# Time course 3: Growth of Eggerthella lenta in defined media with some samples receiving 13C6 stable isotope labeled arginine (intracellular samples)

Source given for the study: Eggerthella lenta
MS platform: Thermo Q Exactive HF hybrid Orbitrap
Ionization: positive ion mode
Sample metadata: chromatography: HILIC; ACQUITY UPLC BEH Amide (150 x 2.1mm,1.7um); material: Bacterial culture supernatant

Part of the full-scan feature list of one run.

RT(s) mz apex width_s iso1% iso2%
433 200.1149 7.1e4 3 - -
433 182.1654 6.6e4 21 - -
433 214.1242 6.5e4 10 - -
433 214.1190 5.8e4 7 - -
433 170.0965 5.0e4 38 - -
433 114.1278 4.6e4 5 - -
434 158.0240 8.5e4 8 - -
434 138.1027 3.0e5 4 - -
435 214.0672 2.3e5 3 - -
435 214.1157 1.7e5 5 - -
435 214.1506 1.2e5 3 - -
435 214.0604 1.0e5 3 - -
437 90.0551 2.3e5 4 - -
437 117.1023 1.1e5 25 - -
437 215.1049 9.0e4 10 - -
437 159.9695 6.2e4 10 - -
437 97.9689 6.1e4 14 - -
437 154.1340 5.4e4 18 - -
437 231.1301 5.3e4 9 - -
438 120.0809 7.1e5 16 - -
438 144.9824 3.4e5 38 - -
438 101.1074 2.9e5 24 - -
438 141.9586 2.8e5 25 - -
438 182.9854 2.7e5 24 - -
438 146.9805 1.3e5 38 - -
438 132.0974 1.0e5 7 - -
438 98.0714 7.4e4 31 - -
438 60.0559 7.3e4 8 - -
438 184.1811 5.1e4 18 - -
438 172.9566 4.9e4 8 - -
438 139.0504 4.8e4 27 - -
438 136.0759 5.5e5 8 - -
438 150.1126 5.5e4 31 - -
439 196.1599 1.3e5 21 - -
440 163.0538 3.5e5 4 - -
440 171.1130 1.6e5 3 - -
440 245.0048 8.4e4 7 - -
440 287.9395 6.5e4 6 - -
440 145.0974 1.4e5 14 - -
440 237.0360 8.4e4 4 - -
440 214.0604 7.6e4 5 - -
440 225.9704 5.1e4 4 - -
441 151.0581 7.7e5 3 - -
441 353.0291 2.8e5 4 11 21
441 209.9967 1.7e5 6 - -
441 352.0215 1.2e5 4 - -
441 149.5424 9.6e4 3 - -
441 390.9847 7.9e4 4 - -
441 158.0242 7.2e4 17 - -
441 392.9850 6.7e4 4 - -
441 105.0370 6.4e4 3 - -
441 363.1406 5.6e4 3 - -
441 89.0420 4.7e4 6 - -
441 105.0523 4.5e4 3 - -
441 87.0264 4.7e5 3 - -
441 61.0109 4.4e5 3 - -
441 153.0577 2.7e5 3 - -
441 194.0226 2.4e5 4 - -
441 375.0110 2.3e5 4 - -
441 151.0556 2.0e5 3 - -
441 134.0312 1.4e5 3 - -
441 271.9658 1.3e5 6 - -
441 502.0806 1.3e5 3 - -
441 377.0114 9.5e4 4 - -
441 501.0721 7.5e4 3 - -
441 105.0006 5.6e4 3 - -
441 379.0069 5.1e4 4 - -
441 213.2079 5.0e4 11 - -
441 214.9770 4.9e4 11 - -
441 523.0542 4.7e4 3 - -
442 138.0553 1.7e5 3 - -
442 74.0602 1.1e5 15 - -
442 248.9752 8.4e4 7 - -
443 63.7734 1.4e5 3 - -
443 148.0431 9.8e4 6 - -
443 122.0813 9.8e4 12 - -
443 221.0928 9.6e4 3 - -
443 63.7745 9.4e4 3 - -
443 249.9829 8.6e4 7 - -
443 152.0475 5.9e4 23 - -
443 114.1279 5.0e4 21 - -
444 214.0510 4.8e4 6 - -
445 214.0637 6.9e4 15 - -
445 259.1479 3.4e5 39 - -
445 86.0601 1.5e5 9 - -
445 103.0867 6.1e4 5 - -
445 228.1051 5.7e4 29 - -
445 132.0957 5.6e4 4 - -
445 61.0398 5.6e4 21 - -
445 218.0912 5.0e4 4 - -
445 231.1302 4.9e4 11 - -
445 113.9638 4.7e4 11 - -
446 100.1122 2.3e5 43 - -
446 210.1243 1.8e5 4 - -
446 182.0817 8.8e4 4 - -
446 215.1043 7.7e4 10 - -
446 214.0563 6.5e4 10 - -
447 73.0762 1.8e5 16 - -
447 184.9855 6.9e4 12 - -
447 62.0602 4.8e4 16 - -
448 77.0390 4.3e5 7 - -
448 198.1769 1.4e5 11 - -
448 196.1615 1.3e5 9 - -
448 214.0674 1.0e5 5 - -
448 214.1257 5.2e4 13 - -
448 132.0960 4.9e4 4 - -
448 231.1029 4.8e4 10 - -
449 194.1180 3.0e5 26 - -
449 122.0636 2.7e5 3 - -
449 105.0370 2.1e5 3 - -
449 214.0296 1.6e5 7 - -
449 216.0809 7.2e4 3 - -
449 214.0604 4.6e4 9 - -
452 124.0871 5.0e5 4 7 -
452 214.0345 2.0e5 10 12 -
452 73.0761 1.5e5 8 - -
453 90.0550 1.7e5 6 - -
454 72.0810 5.4e5 5 - -
454 214.0571 5.5e4 5 - -
454 147.0896 4.8e4 3 - -
454 214.1121 1.3e5 6 - -
454 215.1053 7.3e4 5 - -
455 214.1294 8.6e4 4 - -
455 214.0466 4.8e4 8 - -
456 89.1074 1.2e5 4 - -
457 154.0952 8.0e5 3 - -
457 240.0956 3.2e5 9 - -
457 113.0710 6.9e4 13 - -
457 231.0912 4.4e5 4 - -
457 211.0691 1.5e5 4 - -
457 162.1123 5.2e4 5 - -
458 363.0906 1.8e5 8 - -
458 123.0443 1.4e5 6 - -
458 198.1770 1.2e5 5 - -
458 91.0543 9.0e4 12 - -
458 147.0442 7.2e4 3 - -
458 165.0549 5.3e5 6 9 -
458 117.0967 8.6e4 4 - -
460 64.0159 5.5e5 6 - -
460 362.0200 3.7e5 6 18 -
460 431.0779 1.2e5 4 - -
460 294.0325 1.1e5 5 - -
460 116.0001 8.1e4 5 - -
460 234.0348 7.6e4 5 - -
460 68.0495 7.5e4 5 - -
460 136.0759 5.9e5 9 10 -
460 363.9968 3.1e5 5 - -
460 230.0377 1.8e5 5 - -
460 218.1518 1.7e5 6 - -
460 503.0582 1.6e5 3 - -
460 362.9266 1.5e5 3 - -
460 366.0124 1.2e5 3 - -
460 571.0454 8.8e4 4 - -
460 294.9389 8.1e4 2 - -
460 78.0422 4.6e4 7 - -
461 158.9643 7.2e5 5 - -
461 201.0872 2.4e5 9 - -
461 298.0251 5.6e5 5 - -
461 433.0549 5.5e5 5 - -
461 367.0833 4.7e5 4 - -
461 218.1137 3.7e5 10 - -
461 572.1154 3.4e5 3 - -
461 570.1010 2.9e5 4 25 -
461 501.0424 2.9e5 5 - -
461 431.9847 2.7e5 4 - -
461 438.1567 2.6e5 3 - -
461 575.2018 2.0e5 4 - -
461 435.0705 1.9e5 4 - -
461 165.1315 1.8e5 10 - -
461 643.1891 1.5e5 4 - -
461 330.1566 1.4e5 6 - -
461 638.0868 1.3e5 4 - -
461 569.0292 1.3e5 4 - -
461 642.7163 1.1e5 3 - -
461 778.2178 8.6e4 2 - -
462 331.1688 5.6e5 6 20 -
462 502.1131 5.4e5 4 29 -
462 639.1582 2.8e5 4 43 -
462 500.1364 2.2e5 4 - -
462 709.1600 1.1e5 4 - -
462 641.7086 1.1e5 4 - -
462 77.0389 5.2e5 9 - -
462 157.0974 2.5e5 11 - -
462 641.1734 2.4e5 4 36 -
462 504.1283 2.4e5 5 - -
462 504.6634 2.3e5 5 - -
462 573.6877 1.5e5 3 - -
462 640.7006 1.3e5 3 - -
462 118.4476 1.2e5 5 - -
462 142.9964 1.2e5 3 - -
462 414.1591 1.0e5 3 - -
463 573.1867 6.6e5 4 29 -
463 503.6558 5.3e5 3 32 -
463 116.4227 5.0e5 8 - -
463 329.1533 5.0e5 6 - -
463 115.7203 4.8e5 9 - -
463 492.6650 3.8e5 3 - -
463 502.6482 3.8e5 4 46 -
463 115.7182 3.5e5 7 - -
463 491.6573 3.2e5 3 - -
463 710.2317 3.0e5 3 44 -
463 189.0871 2.0e5 3 - -
463 686.2336 1.7e5 3 - -
463 180.0748 1.5e5 4 - -
463 560.1796 1.4e5 4 - -
463 299.0956 1.3e5 4 - -
463 232.1140 8.8e4 5 - -
463 73.0874 7.0e4 7 - -
463 161.0380 7.9e5 6 - -
463 143.0817 5.1e5 16 - -
463 154.0266 4.4e5 4 - -
463 118.0622 4.1e5 4 - -
463 708.2158 3.6e5 3 54 -
463 480.6666 3.5e5 3 45 -
463 275.0980 3.5e5 3 - -
463 214.0311 2.8e5 8 - -
463 390.1614 2.8e5 3 - -
463 119.0923 2.6e5 7 - -
463 120.0930 1.8e5 6 - -
463 561.1869 1.7e5 3 - -
463 549.1889 1.3e5 3 - -
463 105.0699 1.2e5 12 - -
463 71.0730 9.3e4 7 - -
464 104.0706 3.3e5 13 - -
464 311.2331 2.2e5 10 - -
464 71.0623 9.0e4 9 - -
464 120.1035 4.1e5 58 - -
464 176.0088 2.5e5 5 - -
464 88.1121 8.7e4 8 - -
465 120.0809 6.2e5 22 - -
465 114.0664 1.9e5 60 - -
465 196.1803 1.7e5 5 - -
465 118.0943 1.6e5 9 - -
465 144.0656 1.2e5 41 - -
465 174.0874 1.1e5 3 - -
466 161.0923 1.4e5 4 - -
466 221.0507 1.3e5 11 - -
467 186.1493 1.3e5 31 - -
467 121.0650 8.6e4 7 - -
467 99.0917 5.4e4 17 - -
467 148.0969 5.4e5 9 7 -
467 214.0353 2.2e5 7 - -
467 214.1192 1.1e5 4 - -
467 89.0598 6.3e4 17 - -
467 170.1175 6.1e4 25 - -
467 146.0926 4.8e4 6 - -
468 102.0913 9.7e4 17 - -
468 172.1335 8.2e4 14 - -
468 139.0979 6.0e4 4 - -
468 114.1279 4.6e4 23 - -
468 145.0973 9.8e4 28 - -
468 153.1024 6.2e4 17 - -
468 107.9669 6.1e4 10 - -
468 154.1341 5.7e4 10 - -
468 74.1080 5.5e4 9 - -
469 198.1769 2.3e5 10 - -
469 113.1074 1.5e5 27 - -
469 215.0429 1.4e5 9 - -
469 74.0942 1.2e5 10 - -
469 170.0273 6.9e4 34 - -
469 165.0638 5.6e4 5 - -
469 218.0114 5.0e4 9 - -
470 88.0758 2.0e5 11 - -
470 115.1231 1.4e5 37 - -
470 210.1971 9.1e4 13 - -
470 143.1181 4.7e4 24 - -
470 77.0390 6.3e5 14 - -
470 189.0693 1.4e5 4 - -
470 170.1290 9.3e4 34 - -
470 197.1680 8.6e4 8 - -
470 160.0430 8.3e4 3 - -
470 239.9935 7.1e4 13 - -
470 119.0857 6.3e4 10 - -
470 184.1337 5.4e4 11 - -
470 160.0607 5.2e4 12 - -
470 121.0843 5.2e4 17 - -
470 129.0659 5.1e4 8 - -
471 139.1231 4.5e5 48 - -
471 202.0822 1.8e5 3 - -
471 131.0816 6.8e4 15 - -
472 241.0911 4.7e5 3 - -
472 219.1087 4.1e5 3 - -
472 222.1451 8.7e4 16 - -
472 159.0764 7.4e4 4 - -
472 196.1521 5.5e4 12 - -
473 127.0503 1.6e5 4 - -
473 134.1177 1.2e5 36 - -
473 60.0640 7.3e4 30 - -
473 189.1350 6.7e4 7 - -
473 159.1212 6.4e4 20 - -
473 142.0864 2.5e5 57 - -
473 60.0446 2.5e5 12 - -
473 214.0653 2.0e5 16 - -
473 124.0871 1.5e5 61 - -
473 106.0864 9.7e4 20 - -
473 220.1702 5.4e4 7 - -
473 78.0422 5.1e4 4 - -
474 214.0308 3.2e5 11 - -
474 231.0912 3.0e5 10 - -
474 215.1040 1.1e5 9 - -
474 313.1434 7.0e4 59 - -
475 74.0988 2.6e5 9 - -
475 217.0980 6.7e4 17 - -
475 60.0559 5.9e4 26 - -
475 214.0492 5.5e4 4 - -
475 144.9823 2.5e5 16 - -
475 214.1279 6.2e4 7 - -
477 169.0867 1.3e5 10 - -
477 260.1511 6.4e4 24 - -
477 201.9839 1.9e5 3 - -
477 130.0976 1.1e5 36 - -
477 208.1807 9.9e4 22 - -
477 169.0558 8.6e4 3 - -
477 197.1677 7.5e4 4 - -
477 74.0850 5.6e4 17 - -
477 213.9754 5.0e4 22 - -
478 101.1074 2.9e5 50 - -
478 214.0667 2.1e5 6 - -
478 135.0806 8.6e4 32 - -
478 141.1388 7.5e4 30 - -
478 100.0394 7.1e4 17 - -
478 155.1180 6.1e4 25 - -
478 239.1060 5.6e4 4 - -
478 134.0602 7.2e5 8 9 -
478 214.1089 3.2e5 9 - -
478 74.1081 6.2e4 22 - -
478 196.1872 5.6e4 14 - -
479 75.0999 6.6e5 9 - -
479 111.0918 3.3e5 63 - -
479 170.0946 3.0e5 8 - -
479 124.0758 1.6e5 8 - -
479 134.0812 1.6e5 8 - -
479 196.2201 6.8e4 47 - -
480 90.0551 4.8e5 17 - -
480 259.1479 3.7e5 60 - -
480 125.1075 1.1e5 46 - -
480 97.9688 9.9e4 19 - -
480 186.9812 7.8e4 23 - -
480 231.1299 7.2e4 12 - -
480 198.1959 6.9e4 9 - -
480 143.9592 6.2e4 23 - -
480 118.0922 6.0e4 4 - -
480 162.9072 4.6e4 20 - -
480 494.8125 4.2e5 2 - -
480 102.1278 2.7e5 46 - -
480 214.1494 2.5e5 3 - -
480 167.1544 1.5e5 32 - -
480 151.0867 1.3e5 8 - -
480 127.0867 7.7e4 24 - -
480 218.1535 5.9e4 16 - -
480 143.1544 4.6e4 23 - -
481 132.0770 8.2e5 3 4 -
481 189.1235 7.6e5 4 7 -
481 169.1058 4.1e5 8 - -
481 169.0905 3.4e5 9 - -
481 196.1797 1.9e5 29 - -
481 85.0761 1.5e5 36 - -
481 169.0575 1.3e5 7 - -
481 171.1043 8.9e4 6 - -
481 169.1144 7.4e4 9 - -
481 196.1522 6.6e4 13 - -
481 139.9881 6.5e4 22 - -
481 140.1266 4.7e4 25 - -
481 154.0756 4.6e4 6 - -
482 261.1449 1.6e5 4 - -
482 214.0595 9.1e4 16 - -
482 134.0190 6.4e4 3 - -
482 214.1418 1.3e5 9 - -
482 93.0739 8.4e4 38 - -
482 231.1028 6.5e4 3 - -
482 213.1042 4.7e4 8 - -
483 213.2128 1.5e5 18 - -
483 213.2071 9.6e4 8 - -
483 214.1224 9.3e4 9 - -
483 74.0996 9.0e4 7 - -
483 147.0224 6.5e4 5 - -
483 214.1469 3.4e5 14 12 -
483 224.1502 8.3e4 4 - -
483 184.1812 6.1e4 24 - -
483 78.0422 5.3e4 5 - -
484 214.1053 5.2e5 37 - -
484 147.0766 4.5e5 4 - -
484 214.1123 2.9e5 11 - -
484 198.1769 2.2e5 11 - -
484 195.1227 6.2e4 18 - -
484 220.1703 4.5e4 12 - -
485 196.1615 1.7e5 5 - -
485 197.1686 6.7e4 5 - -
485 118.1226 5.6e4 5 - -
486 154.1088 1.0e5 4 - -
486 77.0390 7.0e5 6 - -
486 141.9588 5.2e5 24 - -
486 130.1592 7.2e4 37 - -
486 214.1276 6.8e4 12 - -
486 218.0911 4.9e4 23 - -
487 368.0582 1.1e5 3 - -
487 215.1053 1.1e5 7 - -
487 146.9805 1.0e5 11 - -
487 139.0504 5.5e4 8 - -
487 75.0936 6.6e4 47 - -
